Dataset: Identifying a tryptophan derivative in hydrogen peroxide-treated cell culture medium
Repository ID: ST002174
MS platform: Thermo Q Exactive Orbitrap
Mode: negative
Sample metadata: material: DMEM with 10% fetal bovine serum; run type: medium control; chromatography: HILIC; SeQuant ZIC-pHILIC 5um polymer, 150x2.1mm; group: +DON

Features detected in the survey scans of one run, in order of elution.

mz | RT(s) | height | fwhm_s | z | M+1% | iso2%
132.0670 | 490 | 7.7e4 | 16 | - | - | -
127.0754 | 490 | 7.4e4 | 27 | - | - | -
91.0389 | 491 | 7.4e4 | 7 | - | - | -
215.0227 | 491 | 7.0e4 | 20 | - | - | -
94.9632 | 491 | 4.9e4 | 15 | - | - | -
226.8009 | 491 | 2.2e4 | 9 | - | - | -
283.0784 | 493 | 6.7e4 | 19 | - | - | -
224.8031 | 493 | 3.6e4 | 19 | - | - | -
172.9905 | 493 | 3.3e4 | 19 | - | - | -
316.7391 | 493 | 2.9e4 | 13 | - | - | -
159.0668 | 494 | 6.5e4 | 15 | - | - | -
94.9967 | 497 | 5.2e4 | 8 | - | - | -
215.8373 | 498 | 1.4e5 | 16 | - | - | -
118.9172 | 498 | 5.9e4 | 11 | - | - | -
217.8355 | 498 | 5.8e4 | 17 | - | - | -
300.8704 | 498 | 5.7e4 | 15 | - | - | -
188.9048 | 498 | 3.6e4 | 15 | - | - | -
184.9672 | 499 | 3.6e4 | 45 | - | - | -
91.0389 | 501 | 7.4e4 | 14 | - | - | -
206.0463 | 501 | 4.1e4 | 82 | - | - | -
242.0780 | 501 | 2.6e4 | 14 | - | - | -
145.0510 | 502 | 2.2e5 | 27 | - | - | -
94.9625 | 502 | 7.6e4 | 22 | - | - | -
151.0252 | 502 | 6.3e4 | 17 | - | - | -
103.0138 | 502 | 5.0e4 | 23 | - | - | -
189.0774 | 502 | 3.4e4 | 14 | - | - | -
172.9157 | 502 | 2.9e4 | 34 | - | - | -
204.9127 | 502 | 2.7e4 | 62 | - | - | -
344.0226 | 502 | 2.5e4 | 17 | - | - | -
155.0453 | 502 | 2.2e4 | 25 | - | - | -
188.9386 | 503 | 7.4e4 | 62 | - | - | -
170.0563 | 503 | 6.4e4 | 17 | - | - | -
140.9646 | 503 | 4.5e4 | 63 | - | - | -
159.0668 | 506 | 7.5e4 | 14 | - | - | -
156.9421 | 510 | 5.7e4 | 60 | - | - | -
292.8916 | 510 | 5.6e4 | 39 | - | - | -
250.0366 | 510 | 2.5e4 | 86 | - | - | -
156.9541 | 512 | 5.0e4 | 55 | - | - | -
243.0621 | 512 | 2.7e4 | 18 | - | - | -
160.9485 | 512 | 2.1e4 | 307 | - | - | -
194.9392 | 513 | 1.6e5 | 69 | - | - | -
134.9721 | 513 | 1.3e5 | 66 | - | - | -
310.9022 | 513 | 1.1e5 | 39 | - | - | -
162.9592 | 513 | 8.9e4 | 63 | - | - | -
91.0389 | 513 | 7.3e4 | 11 | - | - | -
228.9315 | 513 | 4.8e4 | 54 | - | - | -
234.9321 | 513 | 4.1e4 | 44 | - | - | -
180.9573 | 513 | 3.6e4 | 33 | - | - | -
222.9145 | 513 | 3.2e4 | 34 | - | - | -
311.9018 | 513 | 2.4e4 | 46 | - | - | -
94.9966 | 514 | 7.0e4 | 10 | - | - | -
358.8808 | 514 | 2.8e4 | 60 | - | - | -
298.9136 | 514 | 2.4e4 | 77 | - | - | -
187.0969 | 516 | 1.4e5 | 14 | 1 | 9 | -
161.0460 | 516 | 5.9e4 | 8 | - | - | -
185.0824 | 516 | 2.8e4 | 8 | - | - | -
180.0329 | 516 | 2.1e4 | 21 | - | - | -
106.0595 | 517 | 6.2e4 | 38 | - | - | -
166.9566 | 517 | 5.0e4 | 81 | - | - | -
84.0192 | 517 | 4.6e4 | 24 | - | - | -
152.9949 | 519 | 3.7e4 | 27 | - | - | -
122.9665 | 520 | 6.8e4 | 85 | - | - | -
179.0342 | 521 | 1.8e5 | 27 | - | - | -
106.0198 | 521 | 4.5e4 | 11 | - | - | -
93.0179 | 523 | 4.7e4 | 58 | - | - | -
201.0775 | 523 | 3.4e4 | 15 | - | - | -
185.0826 | 523 | 2.9e4 | 7 | - | - | -
94.9630 | 524 | 7.0e4 | 12 | - | - | -
255.0597 | 524 | 4.3e4 | 16 | - | - | -
269.0547 | 525 | 9.8e4 | 17 | - | - | -
115.0502 | 525 | 5.2e4 | 17 | - | - | -
135.0441 | 525 | 4.0e4 | 27 | - | - | -
271.0517 | 525 | 3.4e4 | 16 | - | - | -
94.9967 | 527 | 6.7e4 | 21 | - | - | -
106.0602 | 527 | 5.2e4 | 15 | - | - | -
108.0386 | 528 | 8.4e4 | 48 | - | - | -
125.0346 | 528 | 6.1e4 | 32 | - | - | -
210.0780 | 528 | 5.3e4 | 42 | - | - | -
148.0619 | 528 | 4.2e4 | 38 | - | - | -
116.0484 | 528 | 3.9e4 | 6 | - | - | -
119.0240 | 528 | 3.7e4 | 31 | - | - | -
119.0604 | 528 | 3.5e4 | 46 | - | - | -
229.0840 | 528 | 3.5e4 | 38 | - | - | -
176.0822 | 528 | 2.9e4 | 38 | - | - | -
164.0650 | 528 | 2.8e4 | 44 | - | - | -
178.0726 | 528 | 2.8e4 | 35 | - | - | -
123.0665 | 528 | 2.6e4 | 35 | - | - | -
188.0936 | 528 | 2.5e4 | 44 | - | - | -
107.0552 | 528 | 2.4e4 | 20 | - | - | -
180.0771 | 528 | 2.4e4 | 25 | - | - | -
146.0461 | 528 | 2.1e4 | 15 | - | - | -
123.0189 | 528 | 2.1e4 | 58 | - | - | -
119.0349 | 528 | 2.1e4 | 25 | - | - | -
116.0930 | 529 | 6.0e4 | 12 | - | - | -
122.1086 | 529 | 3.1e4 | 18 | - | - | -
110.0349 | 532 | 2.3e5 | 38 | - | - | -
150.0663 | 532 | 2.3e5 | 34 | 1 | 6 | -
171.0669 | 532 | 2.3e5 | 27 | - | - | -
157.0511 | 532 | 2.2e5 | 21 | - | - | -
130.0400 | 532 | 2.1e5 | 34 | 1 | 8 | 10
134.0349 | 532 | 1.9e5 | 34 | - | - | -
105.0447 | 532 | 1.9e5 | 39 | - | - | -
147.0666 | 532 | 1.9e5 | 38 | 1 | 7 | 7
108.0192 | 532 | 1.8e5 | 27 | - | - | -
175.0618 | 532 | 1.8e5 | 25 | 1 | 6 | -
124.0506 | 532 | 1.7e5 | 46 | - | - | -
123.0553 | 532 | 1.7e5 | 48 | - | - | -
177.0774 | 532 | 1.6e5 | 30 | - | - | -
149.0460 | 532 | 1.5e5 | 39 | - | - | -
138.0663 | 532 | 1.5e5 | 31 | - | - | -
90.0087 | 532 | 1.4e5 | 21 | - | - | -
162.0664 | 532 | 1.4e5 | 25 | - | - | -
189.0776 | 532 | 1.3e5 | 38 | - | - | -
68.0130 | 532 | 1.2e5 | 10 | - | - | -
173.0825 | 532 | 1.2e5 | 20 | - | - | -
190.0727 | 532 | 1.2e5 | 38 | - | - | -
111.0553 | 532 | 1.1e5 | 34 | - | - | -
95.0240 | 532 | 1.1e5 | 25 | - | - | -
172.0621 | 532 | 1.1e5 | 38 | - | - | -
121.0397 | 532 | 1.1e5 | 30 | - | - | -
198.0779 | 532 | 1.0e5 | 44 | - | - | -
121.0811 | 532 | 1.0e5 | 14 | - | - | -
162.0775 | 532 | 9.9e4 | 27 | - | - | -
202.0728 | 532 | 9.9e4 | 38 | - | - | -
146.0714 | 532 | 9.5e4 | 38 | - | - | -
216.0886 | 532 | 9.3e4 | 25 | - | - | -
144.0557 | 532 | 8.9e4 | 38 | - | - | -
161.0461 | 532 | 8.7e4 | 20 | - | - | -
97.0396 | 532 | 8.4e4 | 42 | - | - | -
187.0620 | 532 | 8.3e4 | 25 | - | - | -
161.0824 | 532 | 7.9e4 | 34 | - | - | -
213.0890 | 532 | 7.6e4 | 39 | - | - | -
160.0507 | 532 | 7.5e4 | 34 | - | - | -
134.0713 | 532 | 7.3e4 | 46 | - | - | -
117.0195 | 532 | 7.3e4 | 20 | - | - | -
201.0776 | 532 | 7.2e4 | 20 | - | - | -
158.0463 | 532 | 7.0e4 | 27 | - | - | -
184.0622 | 532 | 6.7e4 | 13 | - | - | -
200.0936 | 532 | 6.6e4 | 38 | - | - | -
135.0666 | 532 | 6.5e4 | 44 | - | - | -
225.0891 | 532 | 6.3e4 | 44 | - | - | -
174.0777 | 532 | 6.2e4 | 24 | - | - | -
96.0556 | 532 | 6.1e4 | 39 | - | - | -
108.0556 | 532 | 6.0e4 | 38 | - | - | -
214.0730 | 532 | 5.8e4 | 38 | - | - | -
173.0462 | 532 | 5.8e4 | 21 | - | - | -
204.0885 | 532 | 5.5e4 | 39 | - | - | -
146.0350 | 532 | 5.5e4 | 21 | - | - | -
193.0724 | 532 | 5.4e4 | 7 | - | - | -
212.0937 | 532 | 5.4e4 | 30 | - | - | -
165.0773 | 532 | 5.3e4 | 39 | - | - | -
166.0612 | 532 | 5.3e4 | 24 | - | - | -
185.0827 | 532 | 5.3e4 | 16 | - | - | -
188.0571 | 532 | 5.2e4 | 38 | - | - | -
191.0932 | 532 | 5.0e4 | 34 | - | - | -
152.0456 | 532 | 5.0e4 | 23 | - | - | -
228.0887 | 532 | 5.0e4 | 34 | - | - | -
164.0821 | 532 | 4.8e4 | 38 | - | - | -
137.0459 | 532 | 4.7e4 | 24 | - | - | -
93.0084 | 532 | 4.7e4 | 10 | - | - | -
174.0664 | 532 | 4.6e4 | 23 | - | - | -
243.0998 | 532 | 4.5e4 | 39 | - | - | -
135.0302 | 532 | 4.2e4 | 31 | - | - | -
183.0670 | 532 | 4.2e4 | 34 | - | - | -
201.0888 | 532 | 4.1e4 | 20 | - | - | -
211.0733 | 532 | 4.0e4 | 34 | - | - | -
164.0569 | 532 | 3.9e4 | 34 | - | - | -
176.0570 | 532 | 3.6e4 | 24 | - | - | -
140.0456 | 532 | 3.6e4 | 38 | - | - | -
120.0193 | 532 | 3.4e4 | 33 | - | - | -
237.0891 | 532 | 3.3e4 | 31 | - | - | -
179.0568 | 532 | 3.3e4 | 5 | - | - | -
98.0349 | 532 | 3.2e4 | 30 | - | - | -
139.0503 | 532 | 3.2e4 | 31 | - | - | -
104.0243 | 532 | 3.2e4 | 10 | - | - | -
230.1044 | 532 | 3.2e4 | 38 | - | - | -
205.0725 | 532 | 3.2e4 | 10 | - | - | -
94.0288 | 532 | 3.0e4 | 38 | - | - | -
69.0083 | 532 | 2.9e4 | 49 | - | - | -
191.0569 | 532 | 2.9e4 | 21 | - | - | -
169.0511 | 532 | 2.8e4 | 31 | - | - | -
241.0840 | 532 | 2.8e4 | 32 | - | - | -
218.1043 | 532 | 2.8e4 | 36 | - | - | -
143.0354 | 532 | 2.7e4 | 12 | - | - | -
142.0401 | 532 | 2.6e4 | 40 | - | - | -
155.0354 | 532 | 2.6e4 | 16 | - | - | -
224.0938 | 532 | 2.5e4 | 39 | - | - | -
227.1047 | 532 | 2.4e4 | 46 | - | - | -
242.1044 | 532 | 2.4e4 | 27 | - | - | -
149.0823 | 532 | 2.4e4 | 24 | - | - | -
174.0413 | 532 | 2.4e4 | 25 | - | - | -
170.0465 | 532 | 2.3e4 | 40 | - | - | -
199.0617 | 532 | 2.3e4 | 34 | - | - | -
251.1049 | 532 | 2.2e4 | 21 | - | - | -
126.0298 | 532 | 2.2e4 | 32 | - | - | -
89.0135 | 532 | 2.1e4 | 43 | - | - | -
226.0731 | 532 | 2.1e4 | 21 | - | - | -
290.0370 | 533 | 1.1e5 | 18 | - | - | -
94.9625 | 533 | 7.6e4 | 30 | - | - | -
261.1464 | 533 | 4.7e4 | 13 | - | - | -
156.0632 | 533 | 3.5e4 | 16 | - | - | -
255.1325 | 533 | 3.4e4 | 16 | - | - | -
255.0999 | 533 | 2.9e4 | 27 | - | - | -
239.1048 | 533 | 2.6e4 | 38 | - | - | -
252.1002 | 533 | 2.5e4 | 60 | - | - | -
235.0947 | 533 | 2.4e4 | 17 | - | - | -
215.0922 | 533 | 2.1e4 | 53 | - | - | -
296.0507 | 535 | 6.2e4 | 20 | - | - | -
118.9172 | 535 | 5.6e4 | 9 | - | - | -
174.0614 | 535 | 2.9e4 | 15 | - | - | -
143.0340 | 536 | 5.8e4 | 32 | - | - | -
152.0013 | 537 | 5.3e4 | 27 | - | - | -
116.0938 | 537 | 4.8e4 | 8 | - | - | -
118.0400 | 538 | 1.7e5 | 34 | - | - | -
160.0619 | 538 | 7.0e4 | 33 | - | - | -
106.0198 | 538 | 5.8e4 | 16 | - | - | -
184.0623 | 538 | 4.4e4 | 16 | - | - | -
156.0558 | 538 | 3.6e4 | 39 | - | - | -
133.0397 | 538 | 3.6e4 | 57 | - | - | -
164.0457 | 538 | 3.2e4 | 21 | - | - | -
199.0731 | 538 | 3.2e4 | 48 | - | - | -
196.0623 | 538 | 3.1e4 | 20 | - | - | -
187.0730 | 538 | 3.0e4 | 31 | - | - | -
158.0714 | 538 | 2.9e4 | 58 | - | - | -
200.0572 | 538 | 2.9e4 | 36 | - | - | -
147.0303 | 538 | 2.9e4 | 21 | - | - | -
119.0351 | 538 | 2.5e4 | 13 | - | - | -
109.0508 | 538 | 2.2e4 | 42 | - | - | -
112.0505 | 538 | 2.1e4 | 36 | - | - | -
108.0322 | 540 | 2.8e4 | 44 | - | - | -
67.0290 | 540 | 2.6e4 | 39 | - | - | -
146.0462 | 540 | 2.5e4 | 11 | - | - | -
189.0887 | 540 | 2.5e4 | 41 | - | - | -
138.0299 | 540 | 2.5e4 | 46 | - | - | -
259.1303 | 540 | 2.2e4 | 14 | - | - | -
282.0845 | 541 | 1.3e5 | 15 | 1 | 13 | -
91.0389 | 541 | 7.4e4 | 31 | - | - | -
157.0511 | 543 | 1.5e5 | 10 | - | - | -
161.0461 | 543 | 5.1e4 | 5 | - | - | -
257.1155 | 543 | 2.4e4 | 28 | - | - | -
185.0827 | 544 | 2.9e4 | 30 | - | - | -
132.0292 | 545 | 3.1e4 | 19 | - | - | -
293.0382 | 545 | 2.3e4 | 13 | - | - | -
294.0352 | 547 | 6.8e4 | 14 | - | - | -
118.0684 | 547 | 4.3e4 | 12 | - | - | -
178.0597 | 547 | 3.2e4 | 16 | - | - | -
117.0651 | 548 | 2.2e5 | 14 | - | - | -
198.9797 | 548 | 9.7e4 | 24 | - | - | -
111.0189 | 550 | 8.9e4 | 37 | - | - | -
119.0655 | 550 | 6.2e4 | 14 | - | - | -
187.0620 | 550 | 4.2e4 | 12 | - | - | -
200.9768 | 550 | 3.1e4 | 24 | - | - | -
203.0933 | 550 | 2.6e4 | 11 | - | - | -
154.9896 | 551 | 2.5e4 | 24 | - | - | -
120.0444 | 551 | 2.4e4 | 14 | - | - | -
99.0441 | 551 | 2.1e4 | 45 | - | - | -
154.0864 | 552 | 2.2e4 | 87 | - | - | -
184.0623 | 553 | 3.2e4 | 8 | - | - | -
159.0668 | 555 | 1.2e5 | 6 | - | - | -
173.0463 | 555 | 3.6e4 | 11 | - | - | -
236.0718 | 555 | 2.2e4 | 14 | - | - | -
146.9650 | 556 | 3.3e4 | 37 | - | - | -
105.0183 | 558 | 8.0e4 | 20 | - | - | -
140.0707 | 558 | 3.6e4 | 104 | - | - | -
91.0051 | 558 | 2.1e4 | 38 | - | - | -
118.9172 | 559 | 1.1e5 | 16 | - | - | -
149.0446 | 559 | 5.0e4 | 17 | - | - | -
242.0797 | 559 | 4.9e4 | 17 | - | - | -
275.0717 | 559 | 2.5e4 | 19 | - | - | -
194.9052 | 561 | 1.2e5 | 18 | - | - | -
91.0390 | 561 | 7.9e4 | 19 | - | - | -
151.0602 | 561 | 7.1e4 | 12 | - | - | -
405.1048 | 561 | 3.5e4 | 18 | - | - | -
265.0443 | 561 | 2.8e4 | 19 | - | - | -
272.8833 | 561 | 2.2e4 | 17 | - | - | -
180.1093 | 562 | 6.4e4 | 11 | - | - | -
163.0393 | 562 | 5.7e4 | 19 | - | - | -
180.0215 | 562 | 5.3e4 | 13 | - | - | -
190.0451 | 562 | 5.3e4 | 13 | - | - | -
391.1551 | 562 | 4.9e4 | 17 | - | - | -
381.1957 | 562 | 2.9e4 | 11 | - | - | -
361.1409 | 562 | 2.4e4 | 13 | - | - | -
383.1230 | 564 | 2.1e5 | 17 | 1 | 21 | -
403.1773 | 564 | 1.8e5 | 14 | - | - | -
157.0511 | 564 | 1.2e5 | 10 | - | - | -
175.0619 | 564 | 1.0e5 | 11 | - | - | -
371.1680 | 564 | 5.5e4 | 13 | - | - | -
401.1822 | 564 | 5.5e4 | 15 | - | - | -
432.0094 | 564 | 4.9e4 | 18 | - | - | -
172.0695 | 564 | 4.4e4 | 18 | - | - | -
442.0368 | 564 | 4.4e4 | 18 | - | - | -
363.0563 | 564 | 4.0e4 | 15 | - | - | -
187.0618 | 564 | 3.8e4 | 11 | - | - | -
355.0313 | 564 | 3.5e4 | 15 | 1 | 36 | -
184.0622 | 564 | 3.4e4 | 11 | - | - | -
127.0760 | 564 | 2.8e4 | 15 | - | - | -
425.1594 | 564 | 2.7e4 | 19 | - | - | -
392.1469 | 564 | 2.7e4 | 15 | - | - | -
606.2348 | 564 | 2.1e4 | 11 | - | - | -
90.0087 | 565 | 8.9e4 | 11 | - | - | -
106.0206 | 565 | 3.8e4 | 8 | - | - | -
192.0975 | 565 | 3.4e4 | 18 | - | - | -
106.0602 | 565 | 3.4e4 | 19 | - | - | -
119.0492 | 565 | 3.1e4 | 18 | - | - | -
409.1242 | 565 | 2.8e4 | 14 | - | - | -
230.0735 | 565 | 2.7e4 | 21 | - | - | -
228.0494 | 565 | 2.6e4 | 23 | - | - | -
190.1412 | 566 | 6.1e4 | 17 | - | - | -
415.1322 | 566 | 6.0e4 | 21 | - | - | -
203.0918 | 566 | 5.4e4 | 11 | - | - | -
205.0823 | 566 | 3.2e4 | 20 | - | - | -
246.0512 | 566 | 3.2e4 | 18 | - | - | -
220.0462 | 566 | 3.0e4 | 19 | - | - | -
236.0239 | 566 | 2.7e4 | 22 | - | - | -
402.1738 | 566 | 2.6e4 | 14 | - | - | -
181.0632 | 566 | 2.2e4 | 18 | - | - | -
242.0409 | 568 | 7.4e4 | 26 | - | - | -
94.9966 | 568 | 7.2e4 | 14 | - | - | -
252.0682 | 568 | 7.2e4 | 27 | - | - | -
180.1105 | 568 | 4.7e4 | 15 | - | - | -
218.0221 | 568 | 2.9e4 | 19 | - | - | -
411.1840 | 568 | 2.2e4 | 13 | - | - | -
159.0668 | 569 | 1.4e5 | 11 | - | - | -
170.9961 | 569 | 7.7e4 | 126 | - | - | -
161.0462 | 569 | 4.9e4 | 25 | - | - | -
187.0621 | 569 | 4.0e4 | 5 | - | - | -
173.0463 | 569 | 3.4e4 | 6 | - | - | -
135.0302 | 569 | 3.2e4 | 21 | - | - | -
151.0616 | 569 | 2.8e4 | 14 | - | - | -
401.1570 | 569 | 2.1e4 | 14 | - | - | -
200.0572 | 569 | 2.1e4 | 9 | - | - | -
318.0402 | 569 | 2.1e4 | 29 | - | - | -
283.0784 | 571 | 1.4e5 | 14 | 1 | 11 | -
352.1471 | 573 | 7.9e4 | 16 | - | - | -
245.1141 | 573 | 2.7e4 | 26 | - | - | -
308.0130 | 573 | 2.2e4 | 28 | - | - | -
173.0810 | 574 | 9.6e4 | 11 | - | - | -
342.1196 | 574 | 8.0e4 | 14 | 1 | 18 | -
91.0390 | 574 | 7.2e4 | 20 | - | - | -
207.0294 | 574 | 5.1e4 | 22 | - | - | -
256.0593 | 574 | 3.3e4 | 16 | - | - | -
94.9962 | 577 | 8.0e4 | 27 | - | - | -
291.0657 | 577 | 7.4e4 | 30 | - | - | -
287.0523 | 577 | 6.1e4 | 22 | 1 | 20 | -
159.0668 | 578 | 8.2e4 | 16 | - | - | -
114.9368 | 578 | 2.6e4 | 103 | - | - | -
114.0290 | 578 | 2.1e4 | 19 | - | - | -
157.0512 | 579 | 8.2e4 | 15 | - | - | -
184.0622 | 579 | 2.8e4 | 14 | - | - | -
206.0464 | 581 | 2.5e4 | 34 | - | - | -
210.0040 | 581 | 2.3e4 | 16 | - | - | -
289.0591 | 581 | 2.2e4 | 32 | - | - | -
172.9154 | 581 | 2.1e4 | 24 | - | - | -
166.9566 | 582 | 5.1e4 | 31 | - | - | -
116.9585 | 582 | 4.4e4 | 388 | - | - | -
180.9574 | 582 | 4.2e4 | 25 | - | - | -
174.9613 | 582 | 3.7e4 | 47 | - | - | -
228.9316 | 582 | 3.7e4 | 22 | - | - | -
175.0716 | 582 | 3.3e4 | 14 | - | - | -
175.0620 | 584 | 4.9e4 | 11 | - | - | -
234.9321 | 584 | 3.8e4 | 22 | - | - | -
140.9646 | 585 | 5.2e4 | 32 | 1 | 14 | -
107.9331 | 585 | 5.0e4 | 129 | - | - | -
156.9542 | 585 | 4.1e4 | 24 | - | - | -
139.0140 | 585 | 3.3e4 | 24 | - | - | -
174.9540 | 586 | 1.8e5 | 112 | - | - | -
310.9023 | 586 | 1.2e5 | 25 | - | - | -
94.9964 | 586 | 8.1e4 | 18 | - | - | -
162.9593 | 586 | 7.4e4 | 25 | - | - | -
188.9387 | 586 | 6.5e4 | 22 | - | - | -
122.9665 | 586 | 6.1e4 | 32 | - | - | -
572.0821 | 586 | 5.7e4 | 11 | 1 | 15 | -
201.0762 | 586 | 5.3e4 | 11 | - | - | -
292.8917 | 586 | 5.1e4 | 34 | - | - | -
311.9019 | 586 | 2.3e4 | 37 | - | - | -
150.9372 | 586 | 2.1e4 | 33 | - | - | -
194.9393 | 588 | 1.6e5 | 26 | - | - | -
134.9721 | 588 | 1.1e5 | 26 | - | - | -
156.9421 | 588 | 7.1e4 | 32 | - | - | -
187.0604 | 588 | 4.4e4 | 10 | - | - | -
222.9145 | 588 | 2.9e4 | 24 | - | - | -
308.9953 | 588 | 2.8e4 | 11 | - | - | -
137.9857 | 588 | 2.7e4 | 30 | - | - | -
105.9349 | 589 | 1.3e5 | 133 | - | - | -
85.0284 | 589 | 1.2e5 | 30 | - | - | -
93.0179 | 589 | 4.6e4 | 48 | - | - | -
152.9702 | 589 | 2.6e4 | 32 | - | - | -
203.0920 | 589 | 2.4e4 | 11 | - | - | -
96.9763 | 591 | 2.3e5 | 159 | - | - | -
242.0516 | 591 | 6.3e4 | 16 | - | - | -
326.0919 | 591 | 5.7e4 | 11 | - | - | -
155.9460 | 591 | 4.7e4 | 112 | - | - | -
113.0234 | 591 | 3.8e4 | 18 | - | - | -
267.0253 | 591 | 3.4e4 | 9 | - | - | -
161.0445 | 591 | 2.6e4 | 17 | - | - | -
153.0160 | 591 | 2.1e4 | 14 | - | - | -
96.9837 | 592 | 5.0e4 | 237 | - | - | -
391.0655 | 592 | 2.1e4 | 14 | - | - | -
167.0203 | 595 | 3.9e4 | 13 | - | - | -
344.1026 | 595 | 3.0e4 | 10 | - | - | -
